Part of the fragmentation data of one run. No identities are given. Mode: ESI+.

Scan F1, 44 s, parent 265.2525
[[79.055,17%]; [81.070,85%]; [83.086,41%]; [84.961,13%]; [85.101,25%]; [93.070,24%]; [95.085,100%]; [97.066,13%]; [97.101,52%]; [107.085,28%]; [109.101,67%]; [111.081,7%]; [111.118,23%]; [119.087,13%]; [121.101,45%]; [123.118,31%]; [133.103,17%]; [135.081,7%]; [135.117,36%]; [137.134,7%]; [147.118,11%]; [149.098,7%]; [149.134,21%]; [151.150,7%]; [231.214,8%]; [237.908,27%]; [247.242,28%]; [265.256,56%]]

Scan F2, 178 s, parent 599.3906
[[81.071,5%]; [84.082,16%]; [99.044,1%]; [102.091,100%]; [103.096,5%]; [115.040,2%]; [123.118,18%]; [124.121,2%]; [128.100,1%]; [128.108,6%]; [159.067,5%]; [166.161,5%]; [184.169,14%]; [202.107,12%]; [216.123,34%]; [217.129,5%]; [298.200,20%]; [299.208,4%]; [302.200,4%]; [309.226,1%]; [324.221,1%]; [385.269,17%]; [386.280,4%]; [416.230,3%]; [417.236,1%]; [599.390,91%]]

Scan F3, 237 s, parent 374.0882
[[113.022,4%]; [116.054,11%]; [123.118,5%]; [135.860,5%]; [136.989,5%]; [172.118,39%]; [184.102,6%]; [202.113,32%]; [264.095,44%]; [282.109,23%]; [301.875,5%]; [311.193,9%]; [328.055,100%]; [329.065,10%]; [346.074,39%]]

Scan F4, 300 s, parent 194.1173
[[81.071,1%]; [89.061,11%]; [90.949,1%]; [93.071,3%]; [95.087,3%]; [107.050,3%]; [107.087,2%]; [109.102,1%]; [110.072,1%]; [113.965,8%]; [119.086,1%]; [121.102,1%]; [131.976,6%]; [133.088,3%]; [133.102,1%]; [135.046,49%]; [135.119,4%]; [136.049,5%]; [136.121,1%]; [138.068,10%]; [149.062,1%]; [149.135,1%]; [149.963,1%]; [151.099,1%]; [172.979,1%]; [175.150,2%]; [178.053,2%]; [194.121,100%]]

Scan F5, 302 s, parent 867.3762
[[84.082,5%]; [102.092,4%]; [202.111,4%]; [216.127,3%]; [437.138,3%]; [437.193,60%]; [438.197,19%]; [439.204,2%]; [453.167,100%]; [454.171,29%]; [455.169,6%]]

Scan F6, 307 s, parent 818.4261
[[81.034,1%]; [83.049,2%]; [107.085,4%]; [111.044,2%]; [119.085,100%]; [120.089,9%]; [129.054,3%]; [133.065,2%]; [135.080,29%]; [136.084,2%]; [147.065,3%]; [175.015,2%]; [184.073,2%]; [281.137,5%]; [282.146,1%]; [331.130,9%]; [332.139,1%]; [387.193,6%]; [388.197,2%]; [415.211,14%]; [416.215,5%]; [447.354,1%]; [565.430,2%]; [633.583,2%]; [634.597,1%]]

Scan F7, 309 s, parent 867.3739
[[437.110,1%]; [437.138,2%]; [437.193,43%]; [438.197,12%]; [453.167,100%]; [454.111,1%]; [454.170,28%]; [455.167,6%]]

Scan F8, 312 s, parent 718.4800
[[85.101,1%]; [86.060,1%]; [122.081,14%]; [256.263,3%]; [268.263,6%]; [269.267,1%]; [286.273,9%]; [287.277,2%]; [304.251,5%]; [304.284,100%]; [305.287,19%]; [306.290,1%]]

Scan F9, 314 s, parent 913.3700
[[98.976,7%]; [116.986,6%]; [119.086,3%]; [124.993,2%]; [134.998,2%]; [143.001,18%]; [161.012,19%]; [185.012,17%]; [203.023,7%]; [233.048,2%]; [251.059,9%]; [259.064,5%]; [269.069,2%]; [277.074,12%]; [278.078,2%]; [295.085,6%]; [313.100,2%]; [319.085,3%]; [337.101,2%]; [365.091,6%]; [453.158,14%]; [454.163,4%]; [471.169,26%]; [472.172,7%]; [489.178,4%]; [499.163,100%]; [500.167,31%]; [501.171,3%]]

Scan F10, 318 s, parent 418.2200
[[91.054,3%]; [92.057,2%]; [107.085,2%]; [108.089,1%]; [119.085,100%]; [120.089,72%]; [121.092,19%]; [122.095,1%]; [133.065,1%]; [135.080,4%]; [136.084,3%]]

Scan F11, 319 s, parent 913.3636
[[98.975,8%]; [116.986,7%]; [119.087,3%]; [124.993,3%]; [134.996,3%]; [143.001,19%]; [161.012,20%]; [185.012,18%]; [203.023,8%]; [233.048,2%]; [235.068,2%]; [251.059,10%]; [259.064,5%]; [265.074,2%]; [269.070,2%]; [277.074,15%]; [278.078,2%]; [295.085,6%]; [319.085,2%]; [365.091,6%]; [453.158,14%]; [454.162,4%]; [471.169,25%]; [472.172,7%]; [489.178,4%]; [499.164,100%]; [500.167,31%]; [501.168,4%]]

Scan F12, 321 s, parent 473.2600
[[118.950,2%]; [119.086,41%]; [135.082,8%]; [271.211,2%]; [331.142,2%]; [351.134,3%]; [370.798,2%]; [377.093,3%]; [387.150,19%]; [405.111,4%]; [405.162,100%]; [406.173,11%]; [410.172,3%]; [423.172,20%]; [428.178,18%]; [457.508,2%]]

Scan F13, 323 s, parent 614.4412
[[85.102,5%]; [107.086,2%]; [119.085,100%]; [120.089,11%]; [133.066,1%]; [135.080,19%]; [136.085,2%]; [200.237,98%]; [201.240,12%]; [223.764,1%]; [281.141,1%]; [415.217,2%]; [447.351,1%]; [575.865,1%]]

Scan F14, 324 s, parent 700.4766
[[86.061,1%]; [100.076,6%]; [119.086,3%]; [238.256,2%]; [268.223,3%]; [268.263,100%]; [269.267,21%]; [270.274,1%]; [286.273,62%]; [287.277,12%]; [288.291,3%]; [437.202,3%]]

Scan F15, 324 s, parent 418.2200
[[91.054,3%]; [92.058,1%]; [107.086,2%]; [108.089,1%]; [119.086,100%]; [120.089,70%]; [121.092,19%]; [122.097,1%]; [133.066,2%]; [134.068,1%]; [135.080,4%]; [136.084,3%]]

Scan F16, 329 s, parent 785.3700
[[85.029,1%]; [119.087,4%]; [184.073,14%]; [303.121,2%]; [339.294,3%]; [370.301,2%]; [371.097,3%]; [371.120,5%]; [371.163,100%]; [372.166,21%]; [373.171,3%]; [437.108,3%]; [437.193,85%]; [438.197,27%]; [439.207,4%]]

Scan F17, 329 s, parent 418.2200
[[91.054,3%]; [92.057,1%]; [107.085,2%]; [108.089,1%]; [119.085,100%]; [120.089,68%]; [121.092,18%]; [133.065,3%]; [134.068,1%]; [135.080,4%]; [136.084,3%]; [137.086,1%]; [237.164,3%]]

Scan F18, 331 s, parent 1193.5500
[[114.888,2%]; [119.086,17%]; [126.988,2%]; [152.099,2%]; [189.097,2%]; [296.332,2%]; [334.322,2%]; [401.176,14%]; [419.178,51%]; [420.188,11%]; [437.190,14%]; [457.200,2%]; [464.902,2%]; [496.822,2%]; [511.203,18%]; [512.212,4%]; [529.214,27%]; [530.229,9%]; [645.277,55%]; [646.280,16%]; [647.289,3%]; [779.350,100%]; [780.354,55%]; [781.360,6%]; [830.308,2%]; [849.067,2%]]

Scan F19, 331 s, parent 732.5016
[[81.071,1%]; [83.086,1%]; [95.085,2%]; [97.102,1%]; [109.102,1%]; [119.087,1%]; [252.268,2%]; [264.268,2%]; [270.279,3%]; [282.279,16%]; [283.282,3%]; [300.289,20%]; [301.293,4%]; [318.248,3%]; [318.265,4%]; [318.300,100%]; [319.303,23%]; [320.312,2%]; [437.193,2%]; [591.582,1%]]

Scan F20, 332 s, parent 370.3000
[[81.070,3%]; [83.086,2%]; [84.081,1%]; [85.029,100%]; [86.032,5%]; [93.070,1%]; [95.086,3%]; [97.101,2%]; [107.086,2%]; [109.101,3%]; [121.101,2%]; [123.117,2%]; [124.087,3%]; [135.117,3%]; [144.102,3%]; [147.117,2%]; [161.133,1%]; [175.016,3%]; [191.179,2%]; [209.189,2%]; [268.263,2%]; [311.221,5%]; [312.224,1%]; [315.135,3%]; [324.327,3%]; [325.329,2%]; [370.296,49%]]

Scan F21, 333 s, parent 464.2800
[[79.055,2%]; [83.086,4%]; [93.071,1%]; [97.101,14%]; [99.045,1%]; [107.085,4%]; [109.102,3%]; [119.087,2%]; [125.096,16%]; [126.100,1%]; [135.082,3%]; [143.108,1%]; [189.112,6%]; [194.098,2%]; [197.120,1%]; [215.099,3%]; [215.128,100%]; [216.131,13%]; [220.115,4%]; [271.163,3%]; [271.190,59%]; [272.193,11%]; [401.171,1%]; [407.110,3%]; [408.112,3%]; [419.178,6%]; [447.351,1%]; [464.279,98%]]

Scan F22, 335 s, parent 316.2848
[[75.064,11%]; [81.070,6%]; [83.086,4%]; [85.101,5%]; [86.061,3%]; [88.076,21%]; [93.071,2%]; [95.085,6%]; [97.102,3%]; [106.086,14%]; [109.102,3%]; [116.072,3%]; [121.102,2%]; [123.118,3%]; [130.087,2%]; [134.081,11%]; [250.257,3%]; [256.263,20%]; [257.271,4%]; [268.264,11%]; [269.271,2%]; [270.283,2%]; [280.264,7%]; [282.279,6%]; [286.279,3%]; [298.274,9%]; [300.288,7%]; [316.289,100%]]

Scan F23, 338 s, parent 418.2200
[[91.054,3%]; [92.057,1%]; [107.086,2%]; [108.090,1%]; [119.086,100%]; [120.089,69%]; [121.092,19%]; [122.097,1%]; [133.065,2%]; [134.070,1%]; [135.080,4%]; [136.084,2%]; [137.088,1%]]

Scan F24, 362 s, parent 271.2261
[[81.070,78%]; [83.086,61%]; [85.101,48%]; [93.070,23%]; [95.086,100%]; [97.065,17%]; [97.101,70%]; [99.080,87%]; [107.086,22%]; [109.101,69%]; [111.117,31%]; [113.096,32%]; [119.086,19%]; [121.101,51%]; [123.117,42%]; [133.101,29%]; [135.117,26%]; [137.132,25%]; [147.117,25%]; [151.148,15%]; [161.133,23%]; [207.211,15%]; [217.195,53%]; [225.221,21%]; [235.206,25%]; [254.252,15%]; [254.288,21%]; [255.232,36%]]

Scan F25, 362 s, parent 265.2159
[[79.054,18%]; [81.070,84%]; [83.086,36%]; [85.065,15%]; [91.054,21%]; [93.070,36%]; [95.086,88%]; [97.101,36%]; [98.984,22%]; [99.080,100%]; [105.070,17%]; [107.085,42%]; [109.101,52%]; [111.082,14%]; [119.086,22%]; [121.101,48%]; [123.117,31%]; [133.065,16%]; [133.101,38%]; [135.117,34%]; [147.117,21%]; [149.133,56%]; [151.112,21%]; [167.143,21%]; [189.166,14%]; [212.080,14%]; [229.195,22%]; [247.206,32%]]

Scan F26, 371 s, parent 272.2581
[[81.070,16%]; [83.086,8%]; [85.101,20%]; [90.055,40%]; [93.071,3%]; [95.086,24%]; [96.090,4%]; [97.101,8%]; [109.101,18%]; [111.117,5%]; [119.087,3%]; [121.101,7%]; [123.117,10%]; [135.117,6%]; [137.134,4%]; [147.117,4%]; [149.132,4%]; [161.135,4%]; [207.214,4%]; [217.195,8%]; [218.202,3%]; [235.206,6%]; [244.228,3%]; [244.263,100%]; [245.267,19%]; [254.247,35%]; [255.176,4%]; [255.251,7%]]

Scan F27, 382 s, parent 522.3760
[[119.085,1%]; [174.148,2%]; [184.073,4%]; [282.278,1%]; [419.313,23%]; [420.316,6%]; [435.308,100%]; [436.311,31%]; [437.316,4%]; [522.376,50%]]

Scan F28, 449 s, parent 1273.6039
[[83.049,8%]; [91.054,1%]; [141.070,2%]; [147.117,10%]; [159.081,2%]; [163.015,1%]; [175.015,1%]; [227.047,2%]; [239.047,7%]; [295.109,2%]; [337.023,43%]; [338.026,4%]; [393.086,25%]; [394.090,4%]; [413.055,3%]; [469.117,14%]; [470.120,3%]; [525.180,46%]; [526.183,12%]; [527.187,1%]; [581.243,100%]; [582.246,31%]; [583.249,3%]; [637.305,76%]; [638.308,27%]; [639.312,3%]]

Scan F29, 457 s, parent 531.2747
[[81.034,1%]; [83.049,1%]; [91.054,3%]; [107.049,2%]; [111.044,2%]; [119.086,100%]; [120.089,10%]; [133.065,14%]; [134.068,1%]; [135.081,1%]; [263.128,2%]]

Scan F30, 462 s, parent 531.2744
[[81.034,1%]; [83.049,1%]; [91.054,3%]; [107.049,1%]; [111.044,2%]; [119.086,100%]; [120.089,10%]; [133.065,15%]; [134.068,1%]; [135.081,1%]; [237.164,1%]; [263.128,2%]]

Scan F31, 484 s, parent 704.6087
[[81.070,2%]; [83.086,2%]; [85.101,3%]; [87.044,2%]; [89.060,10%]; [95.085,3%]; [97.101,2%]; [109.101,1%]; [117.091,1%]; [133.086,5%]; [177.113,2%]; [184.073,2%]; [227.201,3%]; [255.232,100%]; [256.235,19%]; [269.247,22%]; [270.251,4%]; [283.263,100%]; [284.266,20%]; [285.269,1%]; [311.293,1%]; [447.345,1%]]

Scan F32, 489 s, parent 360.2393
[[81.070,2%]; [85.101,1%]; [91.054,7%]; [95.085,4%]; [97.101,1%]; [109.101,1%]; [116.053,55%]; [117.057,3%]; [118.049,2%]; [130.159,1%]; [172.115,70%]; [173.119,7%]; [174.111,2%]; [206.103,100%]; [207.106,12%]; [208.098,7%]; [268.299,4%]; [341.305,2%]; [360.239,11%]]

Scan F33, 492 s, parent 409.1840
[[81.070,3%]; [83.086,1%]; [86.096,2%]; [89.042,4%]; [95.085,3%]; [109.101,2%]; [116.053,74%]; [117.057,4%]; [118.048,3%]; [121.101,1%]; [128.143,3%]; [130.069,1%]; [172.115,100%]; [173.119,11%]; [174.111,4%]; [184.073,5%]; [204.088,23%]; [205.090,3%]; [206.084,1%]; [264.268,1%]]

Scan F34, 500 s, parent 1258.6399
[[147.117,5%]; [159.080,8%]; [175.015,4%]; [193.041,5%]; [213.164,6%]; [215.143,16%]; [223.052,68%]; [224.055,6%]; [241.062,10%]; [241.195,4%]; [243.174,6%]; [271.205,27%]; [272.208,5%]; [279.114,42%]; [280.117,6%]; [297.124,6%]; [335.176,23%]; [336.180,4%]; [397.060,10%]; [433.153,9%]; [453.122,36%]; [454.125,7%]; [509.185,79%]; [510.188,18%]; [565.247,28%]; [566.251,8%]; [621.310,100%]; [622.313,33%]]

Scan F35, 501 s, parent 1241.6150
[[83.049,5%]; [147.117,14%]; [159.080,5%]; [175.015,2%]; [215.143,7%]; [223.052,36%]; [224.055,4%]; [239.047,3%]; [241.062,6%]; [244.997,10%]; [271.205,10%]; [279.114,15%]; [280.117,2%]; [297.124,3%]; [321.028,5%]; [335.176,7%]; [377.091,5%]; [397.060,5%]; [433.154,18%]; [434.157,3%]; [453.122,11%]; [509.185,25%]; [510.189,6%]; [565.247,12%]; [566.251,3%]; [621.310,100%]; [622.313,34%]; [623.317,3%]]

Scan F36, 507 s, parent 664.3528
[[147.114,11%]; [159.078,3%]; [215.143,6%]; [223.052,33%]; [224.055,4%]; [241.062,6%]; [244.997,6%]; [255.232,6%]; [271.206,9%]; [279.114,15%]; [283.263,10%]; [284.266,12%]; [321.028,5%]; [335.177,9%]; [377.092,4%]; [397.061,4%]; [433.154,17%]; [434.158,4%]; [453.122,13%]; [454.126,4%]; [495.268,3%]; [509.185,26%]; [510.189,9%]; [565.247,13%]; [566.253,5%]; [621.310,100%]; [622.314,46%]; [623.313,5%]]

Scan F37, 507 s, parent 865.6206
[[81.070,1%]; [89.061,2%]; [95.086,1%]; [97.102,1%]; [133.087,1%]; [184.076,2%]; [281.251,2%]; [865.621,100%]]

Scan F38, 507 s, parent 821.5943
[[81.071,1%]; [83.086,1%]; [86.097,1%]; [89.060,1%]; [95.085,1%]; [97.102,1%]; [146.982,1%]; [281.252,1%]; [763.564,2%]; [821.595,100%]]

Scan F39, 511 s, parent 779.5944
[[81.070,2%]; [83.086,1%]; [93.071,1%]; [95.085,2%]; [107.086,1%]; [109.101,2%]; [110.072,1%]; [111.081,1%]; [121.101,2%]; [123.118,1%]; [135.118,1%]; [164.010,1%]; [523.370,1%]; [525.387,1%]; [779.600,100%]]

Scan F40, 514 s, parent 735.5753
[[81.071,1%]; [112.088,1%]; [264.273,1%]; [281.252,1%]; [735.574,100%]]

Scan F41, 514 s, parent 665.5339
[[81.070,1%]; [95.086,1%]; [109.101,1%]; [121.102,1%]; [223.055,1%]; [264.272,1%]; [283.263,1%]; [309.283,1%]; [621.319,1%]; [622.313,1%]; [623.329,1%]; [665.533,100%]]

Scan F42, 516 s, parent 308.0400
[[81.070,3%]; [95.086,4%]; [109.101,3%]; [116.053,4%]; [162.041,3%]; [170.100,11%]; [172.115,6%]; [180.044,15%]; [182.042,3%]; [182.117,3%]; [195.985,4%]; [204.087,65%]; [205.090,6%]; [206.083,3%]; [208.206,5%]; [218.006,3%]; [234.037,6%]; [240.965,3%]; [242.981,11%]; [244.979,4%]; [255.988,9%]; [257.986,3%]; [267.016,3%]; [284.019,10%]; [285.027,100%]; [286.031,16%]; [287.025,37%]; [308.043,13%]]

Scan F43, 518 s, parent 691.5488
[[95.086,1%]; [264.269,1%]; [437.437,1%]; [691.548,100%]]

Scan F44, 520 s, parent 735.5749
[[735.449,3%]; [735.574,100%]]

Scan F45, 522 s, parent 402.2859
[[81.070,2%]; [95.086,2%]; [109.101,1%]; [116.053,62%]; [117.057,3%]; [118.048,1%]; [130.159,1%]; [172.115,74%]; [173.119,7%]; [174.111,2%]; [194.096,2%]; [206.103,100%]; [207.106,14%]; [208.098,5%]; [402.286,11%]]

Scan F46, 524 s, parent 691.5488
[[690.567,1%]; [691.548,100%]]

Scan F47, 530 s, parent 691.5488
[[691.548,100%]]

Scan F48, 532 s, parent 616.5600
[[81.070,4%]; [83.086,2%]; [85.101,3%]; [93.070,1%]; [95.085,5%]; [97.101,2%]; [109.101,3%]; [121.101,1%]; [123.116,1%]; [227.200,2%]; [250.252,2%]; [255.232,83%]; [256.235,16%]; [257.239,1%]; [269.247,23%]; [270.250,4%]; [283.263,100%]; [284.266,18%]; [285.269,1%]; [580.537,4%]; [581.543,2%]]

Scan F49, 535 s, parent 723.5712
[[81.070,2%]; [83.086,1%]; [85.077,1%]; [89.060,1%]; [95.086,2%]; [109.102,1%]; [119.087,1%]; [121.103,1%]; [126.104,1%]; [269.251,1%]; [283.267,1%]; [311.293,2%]; [723.574,100%]]

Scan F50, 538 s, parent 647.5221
[[264.268,1%]; [647.522,100%]]

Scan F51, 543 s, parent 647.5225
[[647.419,3%]; [647.522,100%]]

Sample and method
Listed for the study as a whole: Homo sapiens, Propionibacterium acnes
MS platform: Q Exactive
Study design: Hair follicle extracts were analysed to detect propimycin, a cyclic peptide potentially produced by Propionibacterium acnes in skin pores. Untargeted LC-MS was combined with targeted analysis. Samples include patient follicle extracts, colony samples, blanks and standards.
Preparation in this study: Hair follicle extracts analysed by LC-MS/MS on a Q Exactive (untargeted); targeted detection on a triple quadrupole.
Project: hair follicles propimycin detection
